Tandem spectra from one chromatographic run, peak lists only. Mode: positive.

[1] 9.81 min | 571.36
90.977:4 92.039:4 107.967:15 123.117:3 127.163:2 202.108:5 208.011:2 216.123:18 220.934:5 256.036:2 282.903:4 288.921:13 298.200:4 350.891:30 357.237:5 362.888:3 408.820:2 416.843:9 433.834:5 450.835:3 451.846:4 461.829:16 468.844:3 479.841:4 483.794:3 484.796:5 506.817:5 569.312:100 569.380:4

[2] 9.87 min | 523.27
90.977:23 107.967:22 123.116:3 133.085:4 214.824:3 220.933:4 250.936:4 282.904:29 300.914:16 350.890:21 392.857:13 394.860:5 397.849:4 400.851:13 452.823:12 454.822:4 523.271:100

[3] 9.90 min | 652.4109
89.060:100 92.039:9 107.967:10 133.085:73 164.874:6 232.154:6 264.258:6 273.042:6 350.892:8 444.408:7 494.817:13 548.766:7

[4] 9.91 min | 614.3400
60.893:3 76.919:4 92.039:7 94.081:3 105.084:4 107.967:23 232.928:3 293.979:4 362.883:5 454.827:5 614.343:100

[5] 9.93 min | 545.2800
107.967:19 120.081:3 133.085:2 288.921:4 299.896:10 317.904:11 328.038:3 334.896:12 346.048:4 350.892:3 352.907:3 356.033:14 374.042:18 388.845:4 396.829:4 397.062:3 404.852:4 404.971:3 413.192:3 416.840:13 426.833:4 434.851:9 441.813:5 452.948:3 454.827:41 456.810:3 457.824:3 458.807:3 459.826:3 472.837:10 472.957:8 476.807:15 494.817:17 498.792:2 500.811:3 545.286:100

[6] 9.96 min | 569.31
107.967:3 114.056:1 119.900:1 158.998:1 212.181:1 215.137:1 216.122:1 273.177:1 350.894:1 356.032:3 370.996:1 374.040:1 396.021:1 416.845:1 426.831:1 437.984:1 454.826:1 457.993:5 459.803:1 460.801:1 464.827:1 464.928:1 466.816:1 476.808:2 477.812:1 481.803:1 482.807:1 483.815:1 488.807:1 494.819:5 503.966:1 506.817:5 507.806:1 567.296:18 567.797:14 569.313:100

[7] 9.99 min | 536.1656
91.058:5 107.967:42 167.055:30 282.903:7 284.917:6 299.060:100 300.061:27 302.928:24 303.006:10 321.016:6 344.974:7 382.871:8 403.837:8 404.965:9 415.033:21 421.841:26 421.956:8 426.814:6 432.827:8 450.821:21 466.820:13 472.798:7 506.817:8 507.820:6

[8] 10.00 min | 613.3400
51.029:1 72.081:2 92.047:4 107.967:14 145.131:2 239.094:2 282.902:2 355.067:2 356.067:4 357.065:2 362.884:3 445.507:2 611.326:17 611.826:13 613.338:100

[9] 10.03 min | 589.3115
89.060:3 90.977:4 107.967:12 220.934:12 232.928:6 250.938:5 282.903:6 288.921:15 300.914:5 342.188:3 344.875:4 345.766:3 350.891:62 362.884:15 379.875:4 380.896:6 397.885:16 403.908:3 412.861:14 416.843:3 430.870:4 433.835:4 435.871:4 438.831:4 451.839:3 454.848:5 461.826:6 474.808:5 478.817:6 480.845:18 496.833:6 502.806:4 505.799:3 506.807:5 514.847:3 589.312:100

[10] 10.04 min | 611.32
86.097:7 91.057:5 107.967:16 161.017:4 239.094:25 240.094:4 285.008:7 299.059:19 355.069:45 356.068:15 357.067:4 373.078:4 415.038:5 417.160:4 418.995:5 464.233:4 536.784:4 566.785:6 611.323:100

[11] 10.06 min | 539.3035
90.977:3 107.967:9 220.934:2 270.808:1 275.274:1 278.324:1 282.904:10 299.062:1 300.061:1 300.915:5 301.058:2 308.103:1 362.882:1 384.900:1 386.098:2 409.846:1 412.864:1 416.031:1 428.850:7 430.851:1 440.805:1 446.862:5 452.824:4 466.820:2 539.302:100

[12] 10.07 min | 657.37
76.889:4 86.097:6 97.088:4 107.967:18 350.889:15 367.771:5 370.170:22 517.789:5 577.547:4 649.348:5 655.345:14 655.848:7 657.363:100

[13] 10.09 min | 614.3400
92.046:20 107.967:45 224.215:6 362.882:7 380.896:9 389.005:9 415.894:8 483.813:8 489.413:8 500.797:10 508.577:7 512.581:7 567.785:7 614.342:100

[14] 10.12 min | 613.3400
84.081:2 86.059:2 107.967:27 239.006:2 239.093:2 241.090:2 334.217:2 357.064:3 494.818:5 533.090:3 551.775:3 566.780:4 611.321:4 611.822:5 613.338:100

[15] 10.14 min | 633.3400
90.976:5 107.967:10 131.010:4 157.957:4 220.933:7 282.905:6 288.921:10 350.889:57 362.885:9 397.881:6 412.861:11 454.826:6 480.847:20 484.797:6 490.806:19 500.801:7 502.810:9 518.802:42 519.798:5 524.782:9 530.806:5 536.793:6 541.773:5 545.776:7 546.794:8 558.770:6 569.764:8 580.754:6 588.765:7 590.785:6 633.337:100

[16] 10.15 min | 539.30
59.956:5 86.097:14 90.977:26 107.967:84 220.934:10 232.927:11 282.903:84 282.928:7 299.060:13 299.896:7 300.060:10 300.916:45 301.058:13 348.218:7 350.891:12 362.886:27 370.876:10 380.892:10 412.858:9 417.031:9 428.851:53 429.850:14 430.859:10 446.862:44 452.826:16 466.821:13 486.714:8 494.811:8 537.251:16 539.304:100

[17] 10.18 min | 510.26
90.977:8 107.967:100 124.022:4 220.933:24 232.926:16 250.936:8 279.056:4 282.904:42 288.921:31 299.892:17 300.912:19 317.903:15 360.853:4 362.884:21 380.895:9 385.962:6 397.834:5 399.856:5 406.842:5 411.825:4 414.840:7 416.841:5 419.833:7 428.840:17 429.833:6 446.860:6 447.149:8 451.856:6 480.236:18 510.256:78

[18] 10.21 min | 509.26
50.055:1 82.078:1 86.097:2 90.977:6 107.967:46 175.973:2 220.932:7 232.927:2 271.083:7 288.920:16 310.042:2 385.961:2 399.855:3 408.343:2 408.837:2 416.838:7 417.929:2 420.829:2 428.842:8 431.837:2 446.856:4 447.150:10 479.237:2 509.254:100

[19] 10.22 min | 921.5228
91.959:6 92.039:14 142.039:6 221.820:6 248.146:5 276.230:6 476.465:8 505.028:6 614.626:6 824.388:7 826.093:7 921.518:100

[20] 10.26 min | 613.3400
92.046:6 107.967:24 192.944:3 198.132:3 262.118:3 286.010:3 288.921:3 317.952:3 351.238:3 356.068:5 357.072:3 426.135:3 494.818:13 611.316:5 611.832:3 613.340:100

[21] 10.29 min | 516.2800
86.097:1 87.045:1 89.060:1 90.977:1 102.091:1 107.967:12 133.086:1 232.927:2 250.937:1 304.905:1 335.118:1 344.871:1 353.125:5 362.886:1 380.891:1 384.845:1 392.811:1 400.841:1 402.848:1 407.821:1 408.083:1 417.836:1 428.839:11 429.840:3 430.833:3 431.832:1 432.333:1 446.849:7 447.849:2 448.843:1 450.836:1 451.855:2 452.826:3 516.281:100

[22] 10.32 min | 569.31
90.977:2 92.047:5 107.967:7 123.045:1 157.083:1 173.179:1 235.982:1 328.963:1 350.893:2 384.070:1 392.973:1 404.847:1 438.839:2 454.829:2 459.801:2 464.933:1 467.815:2 470.323:1 476.811:2 477.801:1 494.820:10 495.826:2 496.813:2 500.795:2 506.819:7 528.791:2 546.278:14 546.780:8 547.282:4 567.290:5 569.312:100

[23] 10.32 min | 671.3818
51.015:3 92.038:11 124.026:3 323.077:4 353.332:4 671.380:100

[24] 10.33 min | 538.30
89.060:2 90.977:1 107.967:7 133.086:2 167.055:2 220.935:2 282.904:8 299.061:6 300.061:3 300.913:5 301.060:2 303.005:1 323.930:1 350.891:4 362.885:1 364.860:1 367.883:2 412.861:4 421.840:3 421.957:1 428.850:5 429.851:2 430.873:2 434.814:2 446.861:5 447.866:1 449.835:1 450.825:1 451.826:1 452.823:4 454.888:1 464.871:2 470.834:1 483.300:1 495.803:1 538.295:100

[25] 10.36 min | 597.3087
55.076:2 70.066:2 79.978:2 107.967:15 130.986:2 282.905:3 286.847:2 354.375:2 378.128:2 397.425:2 483.811:11 531.231:2 534.773:2 550.521:2 597.307:100

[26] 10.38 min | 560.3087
89.060:3 107.967:4 132.178:1 133.086:1 159.964:1 220.935:1 267.928:1 288.921:3 305.908:1 338.400:1 350.891:1 366.874:1 384.885:1 404.849:1 433.829:1 448.822:1 450.821:1 451.837:2 454.809:1 456.812:1 457.816:1 457.992:1 469.799:1 469.937:1 471.815:1 475.225:1 478.813:1 496.809:1 560.307:100

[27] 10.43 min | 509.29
73.041:2 75.013:1 90.977:3 91.081:2 107.967:52 117.004:2 214.215:2 220.934:8 237.273:2 282.900:2 288.920:20 299.894:2 338.864:2 354.874:2 385.961:2 399.860:3 416.838:4 418.838:3 462.812:3 490.852:3 509.297:100

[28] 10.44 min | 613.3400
86.096:4 92.039:8 107.967:32 170.996:3 178.052:3 239.093:4 250.936:4 257.241:4 337.897:3 355.068:5 356.070:4 357.065:7 362.883:6 486.709:4 522.806:4 540.818:4 590.299:5 611.316:6 613.337:100

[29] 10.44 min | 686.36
62.958:3 82.030:4 86.097:3 90.000:3 98.993:3 107.967:6 124.903:3 150.854:3 225.043:3 359.029:4 474.832:6 686.361:100

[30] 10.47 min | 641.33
102.065:4 107.967:24 120.081:5 248.113:6 324.059:5 350.891:9 356.734:5 526.797:6 548.765:6 563.694:5 574.170:6 586.802:5 641.333:100

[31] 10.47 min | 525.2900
63.893:1 90.977:2 92.039:6 102.092:3 107.967:10 157.084:2 196.967:2 220.934:7 284.144:2 288.921:10 300.200:2 305.911:3 338.157:2 392.855:3 395.961:2 399.856:3 416.846:2 419.839:3 457.797:2 479.797:2 523.308:3 523.617:3 525.287:100

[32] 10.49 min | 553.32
90.977:1 107.967:8 151.850:1 161.008:1 211.142:2 216.125:1 220.935:3 250.938:1 282.906:1 287.342:1 288.922:8 303.007:1 342.240:4 343.240:1 350.891:13 381.846:1 398.836:3 416.850:5 418.879:5 426.827:9 438.832:1 443.805:1 444.839:19 461.813:1 462.807:1 462.857:1 466.827:4 467.858:3 483.819:1 488.809:1 495.808:1 506.818:7 507.820:2 508.813:1 512.794:1 553.320:100

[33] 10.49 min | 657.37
92.038:10 107.967:37 220.933:8 227.104:9 288.920:11 350.891:33 497.790:8 552.724:10 639.690:9 657.365:100

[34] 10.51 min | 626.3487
89.060:2 91.010:1 92.046:5 96.044:2 107.967:4 133.085:3 162.795:1 232.927:2 238.009:2 282.904:2 350.894:2 457.827:2 466.822:2 474.832:3 492.846:4 505.796:6 522.785:2 523.800:2 524.791:2 551.798:2 553.789:2 557.549:2 562.767:3 579.759:2 626.347:100

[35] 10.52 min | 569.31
86.097:3 107.967:8 159.859:1 350.892:3 407.771:1 454.827:5 459.808:2 460.807:2 464.931:1 470.313:2 476.810:2 481.813:2 482.798:2 482.950:1 483.811:2 494.820:13 496.164:2 506.818:7 524.780:2 567.316:10 567.641:2 567.800:6 569.313:100

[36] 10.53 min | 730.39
60.898:10 86.097:15 107.967:12 109.874:8 127.844:9 289.944:13 542.862:10 712.603:11 730.387:100

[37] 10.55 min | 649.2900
59.075:24 86.097:25 107.967:100 133.085:35 208.258:25 220.934:31 350.892:37 352.866:26 402.927:26 408.191:52 488.798:31 507.798:36

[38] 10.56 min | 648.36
67.091:5 89.060:19 107.967:12 125.078:5 265.093:6 287.136:5 361.857:6 397.885:7 408.194:5 648.360:100

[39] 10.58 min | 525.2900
76.024:1 90.977:2 92.046:5 95.943:1 102.092:2 107.967:9 157.083:1 184.072:3 220.934:6 283.974:1 284.148:2 288.920:12 305.913:2 338.157:3 354.883:1 370.876:2 392.859:5 398.852:2 399.857:2 410.867:2 415.821:2 416.851:3 434.858:2 454.820:3 457.821:2 479.806:2 525.286:100

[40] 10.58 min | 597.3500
90.977:3 107.967:14 309.073:2 403.967:3 419.310:3 461.734:2 483.810:13 597.345:100

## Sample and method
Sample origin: Nostoc punctiforme
Instrument: Q Exactive
Preparation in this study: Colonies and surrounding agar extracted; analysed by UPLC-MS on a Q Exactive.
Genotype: wild type
Strain: ATCC 29133 (PCC 73102)
Extract: colony and surrounding agar
Dataset: Nostoc punctiforme ATCC 29133
